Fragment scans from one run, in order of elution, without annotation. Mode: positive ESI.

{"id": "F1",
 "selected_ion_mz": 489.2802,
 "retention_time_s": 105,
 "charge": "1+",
 "mz": [283.263, 285.091, 359.178, 369.277, 391.095, 401.306, 412.421, 415.309, 429.298, 431.329, 443.372, 445.293, 453.385, 454.381, 470.416, 471.317, 472.271, 480.813],
 "intensity": [10, 7, 15, 12, 13, 13, 9, 11, 21, 11, 12, 14, 12, 19, 14, 100, 94, 81]}

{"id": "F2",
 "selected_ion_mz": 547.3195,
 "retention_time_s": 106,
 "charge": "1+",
 "mz": [345.296, 417.204, 427.207, 433.329, 443.224, 449.135, 459.363, 470.328, 471.336, 473.287, 487.378, 489.291, 503.379, 511.413, 512.394, 528.584, 529.452, 530.333],
 "intensity": [11, 44, 11, 11, 10, 19, 16, 10, 12, 12, 33, 24, 20, 14, 28, 18, 100, 45]}

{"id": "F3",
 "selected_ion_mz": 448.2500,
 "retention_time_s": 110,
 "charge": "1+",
 "mz": [99.100, 101.052, 113.065, 115.074, 123.138, 141.077, 157.067, 169.063, 204.213, 301.161, 318.242, 371.237, 385.267, 397.344, 403.314, 413.264, 430.522, 431.281],
 "intensity": [20, 8, 16, 16, 19, 13, 19, 31, 8, 8, 38, 14, 14, 8, 10, 43, 41, 100]}

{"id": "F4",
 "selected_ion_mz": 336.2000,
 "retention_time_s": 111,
 "mz": [96.953, 101.074, 113.134, 115.072, 123.146, 131.107, 138.147, 222.189, 248.314, 276.245, 277.198, 278.207, 290.321, 292.269, 300.285, 301.239, 318.254, 319.248],
 "intensity": [16, 9, 7, 8, 8, 8, 7, 7, 8, 12, 8, 12, 7, 6, 14, 9, 100, 39]}

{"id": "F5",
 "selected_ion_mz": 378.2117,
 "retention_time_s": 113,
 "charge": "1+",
 "mz": [97.102, 99.022, 101.135, 111.081, 113.133, 115.057, 123.093, 139.102, 141.134, 155.174, 157.049, 159.091, 203.236, 248.155, 318.233, 343.205, 360.165, 361.148],
 "intensity": [30, 66, 18, 23, 24, 34, 33, 11, 25, 15, 49, 15, 11, 35, 20, 18, 100, 78]}

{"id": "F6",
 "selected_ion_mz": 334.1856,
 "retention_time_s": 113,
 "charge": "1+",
 "mz": [97.047, 101.100, 109.142, 111.118, 113.128, 115.118, 122.967, 141.158, 149.146, 157.162, 167.155, 169.176, 171.092, 211.131, 274.314, 299.196, 316.244, 317.219],
 "intensity": [29, 30, 18, 13, 24, 23, 16, 19, 21, 16, 16, 31, 22, 9, 12, 22, 67, 100]}

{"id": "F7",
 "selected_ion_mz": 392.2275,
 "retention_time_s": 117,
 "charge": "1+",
 "mz": [99.107, 111.141, 113.043, 125.133, 131.134, 149.099, 157.102, 169.192, 171.078, 262.250, 329.305, 332.396, 341.260, 346.201, 356.285, 357.296, 374.326, 375.322],
 "intensity": [29, 12, 29, 8, 7, 13, 28, 8, 12, 11, 14, 11, 14, 7, 9, 34, 62, 100]}

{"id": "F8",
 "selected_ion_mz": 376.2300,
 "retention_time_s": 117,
 "mz": [99.022, 113.132, 115.152, 123.088, 125.108, 140.973, 157.059, 169.102, 171.125, 299.097, 301.088, 313.272, 331.205, 340.411, 341.162, 357.398, 358.265, 359.195],
 "intensity": [36, 9, 5, 10, 4, 5, 47, 9, 5, 8, 6, 5, 8, 5, 29, 4, 20, 100]}

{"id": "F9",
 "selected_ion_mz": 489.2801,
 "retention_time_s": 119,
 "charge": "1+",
 "mz": [269.168, 283.159, 285.237, 301.153, 359.172, 369.185, 391.165, 401.279, 412.328, 429.353, 431.273, 443.368, 445.342, 453.361, 454.353, 471.249, 472.314, 480.762],
 "intensity": [9, 11, 8, 8, 21, 13, 13, 20, 9, 9, 18, 15, 10, 13, 20, 100, 70, 64]}

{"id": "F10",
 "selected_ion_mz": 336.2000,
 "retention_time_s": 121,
 "mz": [97.110, 101.109, 115.125, 123.148, 141.042, 159.117, 204.203, 206.224, 248.300, 273.232, 276.310, 278.318, 290.274, 292.243, 300.370, 301.176, 318.262, 319.230],
 "intensity": [8, 10, 6, 10, 5, 8, 8, 7, 7, 7, 12, 7, 8, 7, 9, 8, 100, 51]}

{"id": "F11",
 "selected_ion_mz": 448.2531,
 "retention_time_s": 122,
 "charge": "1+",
 "mz": [97.002, 99.129, 109.001, 111.131, 113.016, 115.088, 123.062, 125.106, 141.093, 157.118, 169.063, 204.099, 318.195, 371.288, 403.220, 413.183, 430.402, 431.236],
 "intensity": [16, 22, 10, 10, 15, 18, 14, 10, 14, 18, 34, 12, 44, 13, 11, 33, 36, 100]}

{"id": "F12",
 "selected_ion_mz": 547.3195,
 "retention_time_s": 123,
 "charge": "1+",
 "mz": [327.216, 345.184, 357.205, 403.324, 417.344, 427.213, 449.115, 459.349, 485.408, 487.230, 489.440, 501.359, 511.484, 512.334, 528.669, 529.414, 530.339, 538.571],
 "intensity": [12, 12, 12, 10, 42, 15, 16, 17, 11, 26, 23, 14, 11, 26, 36, 100, 52, 10]}

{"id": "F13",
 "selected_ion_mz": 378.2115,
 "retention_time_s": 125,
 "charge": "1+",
 "mz": [95.113, 97.077, 99.059, 101.033, 111.118, 113.142, 115.091, 141.092, 151.194, 157.138, 159.203, 191.194, 248.234, 315.375, 318.296, 343.226, 360.308, 361.205],
 "intensity": [20, 51, 56, 33, 30, 51, 70, 28, 15, 54, 13, 13, 38, 17, 20, 40, 92, 100]}

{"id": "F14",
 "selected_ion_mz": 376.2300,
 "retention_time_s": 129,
 "mz": [97.116, 99.029, 101.082, 111.063, 113.103, 123.022, 157.011, 169.112, 171.183, 246.214, 299.217, 300.962, 325.255, 331.175, 341.136, 357.363, 358.415, 359.140],
 "intensity": [15, 43, 5, 9, 12, 11, 56, 10, 5, 6, 8, 6, 5, 6, 41, 6, 26, 100]}

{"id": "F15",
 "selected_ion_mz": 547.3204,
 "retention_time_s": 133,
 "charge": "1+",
 "mz": [123.101, 285.064, 300.236, 361.325, 417.332, 427.218, 443.186, 449.095, 471.300, 486.992, 489.280, 501.327, 502.752, 511.395, 512.370, 528.701, 529.328, 530.245],
 "intensity": [16, 11, 11, 13, 52, 27, 18, 26, 12, 23, 34, 12, 11, 16, 47, 33, 100, 83]}

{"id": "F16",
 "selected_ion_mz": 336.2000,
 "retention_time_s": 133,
 "mz": [97.064, 113.060, 117.052, 123.081, 124.083, 131.070, 138.091, 141.037, 164.107, 204.137, 222.148, 264.304, 283.949, 318.143, 318.206, 318.246, 328.310, 332.984],
 "intensity": [90, 47, 36, 65, 44, 56, 76, 36, 76, 52, 97, 36, 46, 52, 100, 52, 37, 34]}

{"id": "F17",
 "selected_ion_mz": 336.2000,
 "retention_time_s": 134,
 "mz": [85.116, 99.090, 101.134, 113.137, 115.086, 131.093, 157.159, 164.115, 220.225, 222.218, 244.222, 247.964, 276.163, 290.238, 293.993, 301.169, 318.266, 319.242],
 "intensity": [4, 7, 9, 6, 15, 8, 6, 13, 7, 12, 4, 4, 13, 5, 5, 12, 100, 39]}

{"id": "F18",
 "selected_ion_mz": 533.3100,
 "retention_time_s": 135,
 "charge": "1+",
 "mz": [255.195, 271.088, 343.136, 403.241, 413.285, 435.208, 445.331, 456.355, 457.267, 473.262, 475.264, 497.281, 498.265, 514.613, 515.351, 516.363, 521.603, 524.781],
 "intensity": [14, 12, 24, 46, 24, 26, 16, 16, 19, 23, 20, 18, 42, 20, 100, 86, 14, 73]}

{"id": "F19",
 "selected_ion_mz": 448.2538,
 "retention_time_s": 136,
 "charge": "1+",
 "mz": [97.135, 99.097, 101.087, 109.048, 113.050, 115.078, 123.133, 137.075, 141.088, 157.063, 169.091, 204.185, 318.242, 371.286, 385.282, 413.263, 430.414, 431.249],
 "intensity": [14, 17, 9, 10, 11, 19, 17, 8, 10, 12, 32, 12, 35, 11, 16, 27, 34, 100]}

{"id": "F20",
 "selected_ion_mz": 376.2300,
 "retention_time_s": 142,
 "mz": [97.053, 99.043, 101.065, 109.074, 111.127, 113.050, 115.121, 123.101, 141.138, 157.059, 169.141, 299.250, 301.107, 331.282, 341.217, 357.311, 358.385, 359.191],
 "intensity": [10, 36, 6, 5, 7, 12, 7, 7, 6, 57, 8, 7, 7, 8, 41, 7, 28, 100]}

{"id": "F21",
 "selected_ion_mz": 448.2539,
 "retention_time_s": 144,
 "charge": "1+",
 "mz": [97.066, 99.057, 109.075, 111.153, 113.043, 115.108, 141.064, 157.099, 169.150, 204.111, 318.227, 371.181, 381.264, 385.316, 413.285, 429.435, 430.527, 431.254],
 "intensity": [16, 19, 12, 11, 16, 19, 14, 17, 33, 12, 36, 12, 12, 12, 36, 18, 45, 100]}

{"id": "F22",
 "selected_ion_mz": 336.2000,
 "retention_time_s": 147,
 "mz": [101.134, 113.034, 115.094, 123.096, 131.111, 137.055, 157.134, 206.190, 222.258, 250.297, 276.164, 278.205, 294.288, 300.250, 301.277, 308.383, 318.270, 319.246],
 "intensity": [10, 7, 14, 16, 11, 7, 6, 8, 13, 6, 10, 10, 9, 12, 8, 6, 100, 39]}

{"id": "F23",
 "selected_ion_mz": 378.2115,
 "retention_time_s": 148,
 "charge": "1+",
 "mz": [95.101, 99.067, 101.040, 109.040, 111.062, 113.058, 115.130, 123.124, 141.035, 142.158, 155.048, 156.998, 171.060, 248.152, 343.294, 359.353, 360.281, 361.251],
 "intensity": [28, 77, 33, 25, 35, 49, 64, 47, 52, 17, 16, 56, 14, 41, 21, 24, 100, 62]}

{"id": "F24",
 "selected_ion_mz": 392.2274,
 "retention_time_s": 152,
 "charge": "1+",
 "mz": [97.060, 99.085, 111.141, 113.073, 115.023, 123.151, 141.146, 149.035, 157.074, 171.058, 262.225, 329.270, 332.255, 333.127, 357.144, 373.356, 374.311, 375.216],
 "intensity": [22, 33, 15, 19, 12, 11, 10, 13, 27, 9, 11, 14, 11, 12, 28, 9, 64, 100]}

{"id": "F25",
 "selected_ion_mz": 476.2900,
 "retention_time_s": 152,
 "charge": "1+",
 "mz": [99.046, 111.117, 113.147, 157.124, 169.118, 181.110, 215.176, 303.219, 329.280, 346.254, 399.248, 401.238, 416.180, 425.263, 441.349, 457.364, 458.558, 459.306],
 "intensity": [4, 5, 9, 9, 4, 5, 5, 4, 4, 14, 7, 6, 4, 4, 15, 8, 17, 100]}

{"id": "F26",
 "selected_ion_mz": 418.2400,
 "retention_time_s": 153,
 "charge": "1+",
 "mz": [97.115, 99.107, 101.084, 109.098, 113.095, 123.062, 125.015, 153.133, 157.088, 288.254, 341.180, 358.196, 367.213, 373.270, 383.216, 399.440, 400.451, 401.256],
 "intensity": [9, 14, 5, 5, 7, 7, 4, 4, 12, 6, 15, 8, 5, 4, 25, 7, 23, 100]}

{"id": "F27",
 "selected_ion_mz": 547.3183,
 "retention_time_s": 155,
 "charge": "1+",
 "mz": [359.251, 374.300, 405.220, 417.179, 431.192, 447.266, 459.248, 471.377, 473.167, 487.170, 489.317, 501.173, 503.240, 511.100, 512.196, 528.670, 529.416, 530.297],
 "intensity": [8, 8, 8, 64, 11, 10, 20, 11, 13, 47, 16, 14, 17, 9, 23, 28, 100, 45]}

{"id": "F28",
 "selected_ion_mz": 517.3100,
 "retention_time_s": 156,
 "mz": [181.139, 183.175, 255.110, 313.198, 327.149, 329.207, 342.967, 385.192, 387.221, 417.285, 429.278, 443.336, 457.157, 459.278, 481.342, 482.289, 499.273, 500.269],
 "intensity": [18, 12, 23, 16, 18, 18, 12, 14, 41, 16, 26, 17, 51, 24, 14, 20, 100, 62]}

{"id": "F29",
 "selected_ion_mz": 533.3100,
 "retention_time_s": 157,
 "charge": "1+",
 "mz": [255.234, 343.163, 345.261, 359.191, 385.337, 389.199, 403.178, 435.100, 445.227, 473.148, 475.340, 487.397, 489.342, 498.229, 515.288, 516.317, 521.909, 524.877],
 "intensity": [9, 16, 10, 10, 11, 10, 46, 12, 25, 30, 22, 13, 14, 14, 88, 39, 13, 100]}

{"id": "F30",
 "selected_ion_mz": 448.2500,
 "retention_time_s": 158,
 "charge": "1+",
 "mz": [97.053, 99.058, 101.050, 110.965, 113.053, 115.023, 123.082, 141.153, 157.049, 169.171, 204.142, 318.166, 371.148, 381.346, 387.990, 413.219, 430.416, 431.210],
 "intensity": [17, 15, 12, 10, 16, 20, 20, 13, 15, 28, 8, 33, 20, 13, 10, 31, 37, 100]}

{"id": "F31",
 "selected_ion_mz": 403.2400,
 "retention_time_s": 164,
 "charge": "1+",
 "mz": [255.153, 271.184, 273.254, 283.290, 303.179, 305.103, 321.188, 326.317, 327.378, 329.282, 343.246, 345.334, 357.248, 359.289, 367.376, 368.281, 385.344, 386.235],
 "intensity": [10, 12, 8, 20, 9, 11, 14, 10, 8, 18, 26, 22, 10, 9, 18, 9, 100, 49]}

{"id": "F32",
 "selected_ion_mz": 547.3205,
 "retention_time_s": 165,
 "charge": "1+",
 "mz": [269.082, 343.275, 357.226, 403.226, 417.207, 447.281, 448.973, 459.326, 465.310, 470.310, 485.479, 487.206, 489.183, 501.267, 503.264, 512.354, 529.169, 530.318],
 "intensity": [12, 13, 15, 9, 60, 10, 18, 20, 12, 10, 9, 30, 26, 12, 17, 21, 100, 66]}

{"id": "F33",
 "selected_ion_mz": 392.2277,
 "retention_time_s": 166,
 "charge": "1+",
 "mz": [97.110, 99.060, 113.037, 115.103, 123.137, 125.136, 127.112, 149.157, 157.174, 262.278, 332.201, 333.264, 341.266, 348.392, 356.397, 357.277, 374.176, 375.184],
 "intensity": [14, 20, 24, 13, 8, 8, 11, 7, 20, 14, 12, 8, 7, 7, 8, 23, 59, 100]}

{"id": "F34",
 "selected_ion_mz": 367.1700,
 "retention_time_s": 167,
 "mz": [123.014, 137.040, 193.161, 207.138, 209.150, 237.121, 251.047, 253.135, 265.222, 267.154, 279.174, 293.180, 305.250, 307.117, 309.194, 321.304, 331.347, 349.263],
 "intensity": [20, 14, 20, 19, 12, 49, 11, 19, 15, 16, 22, 20, 15, 63, 20, 19, 15, 100]}

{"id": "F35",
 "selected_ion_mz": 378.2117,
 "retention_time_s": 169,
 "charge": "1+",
 "mz": [95.051, 99.037, 101.118, 109.128, 113.130, 115.033, 123.138, 137.151, 141.103, 157.117, 248.165, 315.356, 318.252, 343.074, 359.329, 360.224, 361.195, 378.216],
 "intensity": [26, 64, 31, 13, 29, 41, 20, 13, 30, 52, 47, 14, 20, 20, 14, 71, 100, 89]}

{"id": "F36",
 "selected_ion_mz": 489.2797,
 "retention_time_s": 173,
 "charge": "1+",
 "mz": [169.148, 269.261, 331.325, 359.263, 369.317, 375.232, 387.276, 401.343, 415.282, 429.320, 431.302, 443.314, 445.375, 453.307, 454.327, 471.281, 472.357, 480.891],
 "intensity": [7, 5, 5, 19, 10, 9, 7, 16, 12, 15, 11, 7, 7, 7, 15, 100, 53, 67]}

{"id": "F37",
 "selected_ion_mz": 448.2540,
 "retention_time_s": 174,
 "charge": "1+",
 "mz": [97.081, 99.112, 109.067, 111.140, 113.091, 115.040, 123.041, 141.011, 157.126, 169.073, 204.036, 318.186, 371.269, 385.236, 413.178, 429.321, 430.346, 431.216],
 "intensity": [13, 20, 11, 14, 13, 14, 16, 12, 16, 32, 12, 41, 14, 12, 33, 12, 39, 100]}

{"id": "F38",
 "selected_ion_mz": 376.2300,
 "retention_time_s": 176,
 "mz": [97.031, 99.041, 101.128, 111.095, 112.997, 115.064, 123.067, 125.122, 141.064, 157.030, 169.091, 299.077, 313.201, 331.179, 341.133, 357.415, 358.324, 359.140],
 "intensity": [11, 29, 5, 5, 10, 5, 5, 4, 5, 40, 6, 8, 4, 5, 38, 4, 22, 100]}

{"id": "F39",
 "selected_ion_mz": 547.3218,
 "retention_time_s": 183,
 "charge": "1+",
 "mz": [211.099, 285.111, 341.137, 417.342, 427.312, 449.111, 459.413, 473.378, 485.392, 487.376, 489.380, 494.271, 503.432, 511.395, 512.316, 529.199, 530.296, 538.466],
 "intensity": [8, 8, 9, 34, 8, 10, 12, 9, 9, 28, 17, 7, 12, 8, 33, 100, 56, 15]}

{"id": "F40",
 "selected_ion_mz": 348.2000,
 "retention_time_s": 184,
 "mz": [97.078, 99.109, 109.079, 113.066, 123.088, 125.074, 127.106, 157.127, 169.160, 229.201, 271.087, 285.114, 288.255, 290.191, 303.044, 313.205, 330.225, 331.162],
 "intensity": [5, 9, 7, 8, 7, 6, 7, 6, 15, 6, 6, 9, 6, 6, 7, 24, 59, 100]}

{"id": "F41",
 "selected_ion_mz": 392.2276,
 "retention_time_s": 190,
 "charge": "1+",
 "mz": [99.060, 101.127, 109.063, 111.089, 113.135, 115.116, 123.068, 127.090, 157.064, 171.061, 262.261, 280.177, 329.324, 332.300, 341.354, 357.160, 374.334, 375.274],
 "intensity": [29, 10, 9, 13, 24, 11, 14, 11, 22, 11, 12, 8, 13, 11, 11, 39, 71, 100]}

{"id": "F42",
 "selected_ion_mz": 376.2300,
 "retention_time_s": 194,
 "mz": [97.136, 99.057, 101.126, 111.061, 113.102, 115.135, 123.113, 125.099, 141.183, 157.084, 169.202, 299.141, 313.271, 316.280, 331.286, 341.209, 358.439, 359.240],
 "intensity": [11, 42, 8, 6, 9, 9, 11, 6, 6, 64, 7, 9, 9, 7, 8, 49, 30, 100]}

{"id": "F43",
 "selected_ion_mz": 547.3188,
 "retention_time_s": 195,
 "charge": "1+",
 "mz": [343.278, 374.343, 415.305, 417.120, 427.254, 443.241, 449.068, 459.319, 485.356, 487.288, 489.292, 501.454, 503.404, 511.338, 512.351, 528.699, 529.424, 530.311],
 "intensity": [10, 9, 9, 54, 12, 11, 16, 17, 11, 29, 15, 12, 17, 12, 27, 36, 100, 55]}

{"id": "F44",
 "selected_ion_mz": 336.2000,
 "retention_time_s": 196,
 "mz": [99.099, 113.145, 123.140, 131.133, 155.186, 164.111, 204.147, 218.235, 220.188, 222.075, 248.253, 275.200, 276.233, 278.270, 300.305, 301.164, 318.278, 319.185],
 "intensity": [9, 12, 14, 6, 5, 5, 7, 5, 5, 5, 8, 6, 15, 10, 13, 9, 100, 40]}

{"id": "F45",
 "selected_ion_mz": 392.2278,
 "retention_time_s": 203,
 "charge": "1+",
 "mz": [97.088, 99.053, 101.002, 111.092, 113.076, 115.134, 123.146, 149.090, 157.129, 169.122, 171.121, 262.157, 328.995, 341.104, 356.087, 357.244, 374.316, 375.245],
 "intensity": [19, 23, 9, 12, 22, 14, 8, 9, 27, 11, 9, 14, 19, 10, 10, 41, 53, 100]}

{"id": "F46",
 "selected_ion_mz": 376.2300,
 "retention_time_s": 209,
 "mz": [97.093, 99.065, 101.134, 111.127, 113.065, 115.042, 123.148, 141.077, 157.067, 169.089, 246.257, 299.144, 301.232, 313.291, 341.201, 357.442, 358.392, 359.177],
 "intensity": [13, 39, 6, 9, 14, 8, 9, 6, 61, 9, 5, 9, 5, 6, 39, 9, 27, 100]}

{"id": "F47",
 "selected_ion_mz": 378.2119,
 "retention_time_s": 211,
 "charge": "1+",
 "mz": [97.049, 99.094, 101.111, 111.013, 113.067, 115.091, 137.163, 141.152, 155.159, 157.110, 159.086, 165.212, 171.174, 231.062, 248.156, 343.219, 360.086, 361.165],
 "intensity": [33, 72, 28, 21, 31, 44, 10, 21, 9, 39, 10, 9, 8, 15, 19, 28, 100, 63]}

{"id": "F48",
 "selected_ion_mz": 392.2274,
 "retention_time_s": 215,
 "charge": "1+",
 "mz": [97.074, 99.036, 111.046, 113.110, 115.029, 123.084, 127.159, 149.067, 157.092, 171.178, 262.167, 329.124, 332.347, 341.251, 356.996, 373.321, 374.324, 375.198],
 "intensity": [24, 33, 11, 27, 12, 10, 9, 14, 34, 10, 11, 15, 10, 10, 55, 11, 59, 100]}

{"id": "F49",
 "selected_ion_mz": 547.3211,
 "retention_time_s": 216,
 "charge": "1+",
 "mz": [303.211, 417.235, 427.293, 433.292, 447.233, 449.171, 459.420, 470.385, 473.368, 487.368, 489.348, 501.367, 503.414, 511.432, 512.312, 528.600, 529.415, 530.372],
 "intensity": [10, 39, 11, 11, 10, 15, 22, 9, 11, 22, 27, 9, 18, 14, 30, 24, 100, 80]}

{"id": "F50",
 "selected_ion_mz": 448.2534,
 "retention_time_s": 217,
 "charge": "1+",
 "mz": [97.064, 99.047, 109.134, 111.063, 113.043, 115.076, 123.165, 141.087, 157.024, 169.101, 204.181, 318.203, 371.243, 385.255, 413.072, 429.432, 430.444, 431.240],
 "intensity": [21, 15, 14, 12, 14, 15, 14, 14, 16, 36, 19, 39, 13, 14, 39, 14, 39, 100]}

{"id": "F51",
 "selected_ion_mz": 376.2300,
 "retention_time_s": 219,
 "mz": [97.124, 99.036, 101.104, 109.049, 113.068, 115.048, 123.122, 141.124, 157.051, 169.104, 171.156, 299.098, 313.281, 331.252, 341.138, 357.314, 358.415, 359.161],
 "intensity": [10, 39, 5, 7, 9, 9, 6, 5, 50, 8, 4, 7, 6, 4, 43, 5, 21, 100]}

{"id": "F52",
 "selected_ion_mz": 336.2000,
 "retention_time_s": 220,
 "mz": [101.079, 109.140, 113.065, 115.104, 123.133, 131.080, 157.172, 162.211, 164.142, 220.223, 276.276, 278.260, 280.171, 285.270, 300.320, 301.145, 318.252, 319.174],
 "intensity": [10, 5, 9, 17, 7, 10, 6, 6, 7, 6, 23, 19, 5, 8, 16, 10, 100, 57]}

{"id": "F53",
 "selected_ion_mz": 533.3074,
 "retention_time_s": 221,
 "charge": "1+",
 "mz": [343.216, 345.312, 375.096, 403.260, 435.050, 445.323, 456.409, 458.295, 459.302, 473.358, 475.385, 489.420, 497.486, 498.380, 515.283, 516.374, 524.850, 527.541],
 "intensity": [9, 12, 9, 29, 18, 21, 12, 9, 11, 53, 26, 10, 10, 24, 100, 69, 83, 10]}

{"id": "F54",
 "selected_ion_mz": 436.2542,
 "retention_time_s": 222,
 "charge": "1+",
 "mz": [97.096, 99.091, 113.093, 123.042, 141.111, 157.054, 306.239, 321.193, 373.435, 376.296, 378.289, 391.329, 400.353, 401.260, 417.417, 418.282, 419.200, 436.249],
 "intensity": [19, 39, 26, 18, 14, 37, 15, 13, 12, 14, 13, 12, 13, 30, 37, 100, 66, 80]}

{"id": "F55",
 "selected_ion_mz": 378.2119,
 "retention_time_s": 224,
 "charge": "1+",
 "mz": [97.137, 99.023, 101.096, 111.121, 113.108, 115.103, 123.084, 137.043, 141.139, 142.131, 157.149, 171.110, 248.241, 318.142, 332.314, 342.968, 360.318, 361.198],
 "intensity": [45, 44, 24, 29, 37, 46, 34, 13, 25, 18, 38, 12, 41, 17, 12, 35, 100, 70]}

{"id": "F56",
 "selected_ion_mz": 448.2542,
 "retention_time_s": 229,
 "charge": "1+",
 "mz": [97.130, 99.013, 109.148, 113.067, 115.106, 123.032, 141.077, 157.161, 169.098, 187.103, 204.113, 318.242, 371.252, 385.213, 403.342, 413.315, 430.419, 431.265],
 "intensity": [14, 20, 15, 14, 18, 12, 13, 14, 32, 10, 10, 37, 11, 12, 11, 33, 33, 100]}

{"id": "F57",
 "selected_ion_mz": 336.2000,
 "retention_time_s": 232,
 "mz": [101.091, 115.115, 131.145, 137.093, 195.001, 222.264, 238.235, 248.179, 258.278, 276.244, 278.300, 290.083, 290.936, 292.266, 300.212, 301.189, 318.194, 319.146],
 "intensity": [7, 10, 8, 5, 6, 11, 5, 5, 6, 14, 13, 12, 7, 6, 12, 10, 100, 42]}

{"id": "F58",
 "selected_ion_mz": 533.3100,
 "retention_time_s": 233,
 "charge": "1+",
 "mz": [255.108, 329.223, 403.354, 435.188, 445.311, 457.390, 459.307, 471.468, 473.268, 475.389, 487.487, 488.576, 489.404, 497.314, 498.383, 515.278, 516.371, 524.878],
 "intensity": [9, 11, 28, 22, 13, 12, 9, 11, 32, 33, 13, 10, 12, 12, 28, 100, 51, 78]}

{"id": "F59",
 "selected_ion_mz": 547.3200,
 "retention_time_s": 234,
 "mz": [229.239, 300.211, 345.239, 389.168, 417.254, 427.276, 447.192, 449.206, 459.338, 485.379, 487.200, 489.360, 503.315, 511.303, 512.406, 528.533, 529.377, 530.297],
 "intensity": [10, 9, 9, 10, 46, 15, 12, 19, 23, 9, 35, 25, 10, 17, 20, 18, 100, 68]}

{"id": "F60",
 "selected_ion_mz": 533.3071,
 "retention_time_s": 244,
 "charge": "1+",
 "mz": [211.146, 331.216, 343.194, 360.258, 403.313, 419.246, 435.127, 445.332, 456.308, 457.378, 473.358, 475.308, 487.292, 497.538, 498.302, 515.299, 516.313, 524.859],
 "intensity": [11, 10, 10, 7, 28, 8, 11, 14, 9, 13, 31, 20, 14, 11, 27, 100, 50, 60]}

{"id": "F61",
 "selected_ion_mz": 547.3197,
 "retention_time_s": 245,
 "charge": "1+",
 "mz": [361.241, 417.325, 427.361, 447.447, 449.099, 459.274, 473.446, 485.343, 487.324, 489.265, 501.493, 503.300, 511.394, 512.377, 528.552, 529.432, 530.311, 538.828],
 "intensity": [11, 44, 14, 9, 18, 22, 10, 13, 26, 15, 10, 13, 15, 23, 35, 100, 62, 15]}

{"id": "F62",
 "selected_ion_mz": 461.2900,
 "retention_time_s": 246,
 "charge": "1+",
 "mz": [123.145, 255.152, 329.184, 331.176, 363.098, 373.308, 387.250, 397.229, 401.272, 403.237, 405.188, 415.319, 417.176, 425.247, 426.268, 442.690, 443.306, 444.254],
 "intensity": [10, 14, 10, 7, 7, 7, 10, 6, 15, 16, 11, 13, 9, 18, 14, 7, 100, 63]}

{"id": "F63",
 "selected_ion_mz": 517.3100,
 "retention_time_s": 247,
 "mz": [255.187, 269.113, 311.137, 327.296, 329.207, 385.224, 387.273, 397.328, 429.254, 441.256, 443.361, 457.193, 459.308, 473.366, 481.348, 482.248, 499.294, 500.272],
 "intensity": [19, 11, 10, 14, 10, 18, 38, 20, 16, 13, 11, 26, 17, 14, 22, 23, 100, 88]}

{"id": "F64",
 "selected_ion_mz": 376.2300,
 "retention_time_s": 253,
 "mz": [97.086, 99.022, 101.117, 109.017, 111.078, 113.092, 123.101, 141.085, 157.028, 169.112, 171.197, 246.239, 299.124, 313.117, 331.282, 341.217, 358.382, 359.196],
 "intensity": [14, 38, 6, 6, 8, 9, 7, 5, 65, 8, 6, 5, 8, 5, 5, 39, 23, 100]}

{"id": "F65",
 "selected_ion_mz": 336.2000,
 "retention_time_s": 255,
 "mz": [97.094, 99.074, 101.003, 112.999, 115.095, 123.133, 206.163, 222.177, 248.234, 276.191, 278.246, 285.155, 294.150, 300.137, 301.219, 318.216, 319.188, 336.203],
 "intensity": [5, 6, 8, 6, 8, 11, 7, 11, 8, 11, 10, 7, 6, 6, 11, 100, 35, 82]}

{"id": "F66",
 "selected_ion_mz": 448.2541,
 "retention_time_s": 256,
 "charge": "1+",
 "mz": [97.054, 99.068, 109.063, 111.089, 113.083, 114.998, 122.959, 141.071, 157.061, 169.076, 187.169, 204.123, 318.250, 371.222, 385.261, 413.194, 430.303, 431.286],
 "intensity": [16, 19, 11, 10, 18, 20, 22, 13, 15, 23, 12, 12, 37, 14, 10, 38, 27, 100]}

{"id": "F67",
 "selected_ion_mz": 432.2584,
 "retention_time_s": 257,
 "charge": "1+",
 "mz": [97.079, 99.090, 109.133, 111.104, 113.055, 123.126, 127.018, 157.102, 171.132, 227.162, 302.162, 355.074, 369.224, 381.192, 387.253, 397.224, 414.382, 415.239],
 "intensity": [4, 5, 3, 4, 5, 5, 3, 4, 3, 3, 6, 4, 3, 4, 3, 10, 10, 100]}

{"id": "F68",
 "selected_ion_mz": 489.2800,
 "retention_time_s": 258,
 "mz": [123.138, 283.220, 299.247, 317.202, 327.297, 357.322, 359.170, 401.239, 413.267, 429.272, 431.251, 445.361, 453.430, 454.421, 471.298, 472.358, 478.258, 480.846],
 "intensity": [7, 8, 5, 8, 5, 6, 16, 15, 6, 15, 16, 8, 10, 19, 100, 67, 6, 45]}

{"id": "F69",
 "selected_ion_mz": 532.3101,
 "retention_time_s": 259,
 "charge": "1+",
 "mz": [255.158, 343.237, 345.190, 403.327, 419.363, 435.100, 445.328, 456.403, 457.358, 471.410, 473.231, 475.273, 497.450, 498.309, 515.357, 516.355, 521.830, 524.983],
 "intensity": [12, 13, 11, 32, 12, 12, 17, 10, 12, 10, 62, 23, 19, 26, 100, 81, 17, 86]}

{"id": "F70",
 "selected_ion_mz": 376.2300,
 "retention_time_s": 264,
 "mz": [97.089, 99.054, 109.079, 111.143, 113.112, 115.128, 123.159, 125.121, 141.141, 157.087, 169.180, 181.228, 246.201, 299.120, 331.281, 341.242, 357.428, 359.223],
 "intensity": [14, 39, 6, 6, 8, 8, 8, 6, 6, 49, 7, 5, 5, 9, 5, 37, 7, 100]}

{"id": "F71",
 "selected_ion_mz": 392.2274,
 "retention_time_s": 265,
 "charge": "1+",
 "mz": [97.042, 99.040, 101.039, 113.032, 115.051, 123.049, 127.102, 149.108, 157.023, 171.155, 262.085, 329.291, 332.230, 356.181, 357.263, 373.334, 374.244, 375.157],
 "intensity": [17, 24, 12, 20, 11, 14, 9, 10, 25, 10, 11, 9, 11, 10, 37, 15, 67, 100]}

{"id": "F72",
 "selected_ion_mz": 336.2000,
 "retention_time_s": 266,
 "mz": [95.128, 99.109, 101.064, 115.155, 123.101, 164.152, 178.095, 191.775, 206.162, 222.259, 248.179, 276.149, 277.099, 278.194, 300.187, 301.196, 318.273, 319.144],
 "intensity": [6, 10, 9, 7, 14, 7, 7, 6, 10, 19, 13, 13, 10, 14, 12, 11, 100, 49]}

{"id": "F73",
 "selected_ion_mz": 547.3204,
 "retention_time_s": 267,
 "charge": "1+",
 "mz": [245.242, 373.212, 417.343, 427.217, 449.213, 459.310, 470.206, 473.353, 487.258, 488.714, 489.459, 501.400, 503.434, 511.317, 512.341, 528.581, 529.415, 530.364],
 "intensity": [9, 10, 45, 8, 11, 23, 10, 13, 36, 13, 17, 12, 11, 15, 24, 19, 100, 67]}

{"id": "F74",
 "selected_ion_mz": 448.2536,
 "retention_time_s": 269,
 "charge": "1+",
 "mz": [99.088, 109.083, 113.067, 115.056, 123.138, 141.072, 157.056, 169.096, 204.105, 318.206, 371.166, 381.158, 385.160, 403.258, 413.260, 429.320, 430.405, 431.234],
 "intensity": [13, 13, 17, 19, 17, 15, 20, 34, 13, 46, 15, 9, 11, 11, 37, 11, 39, 100]}

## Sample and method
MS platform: LTQ Velos ETD
Run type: blank
Method: LC-MS/MS lipidomics positive mode
Title: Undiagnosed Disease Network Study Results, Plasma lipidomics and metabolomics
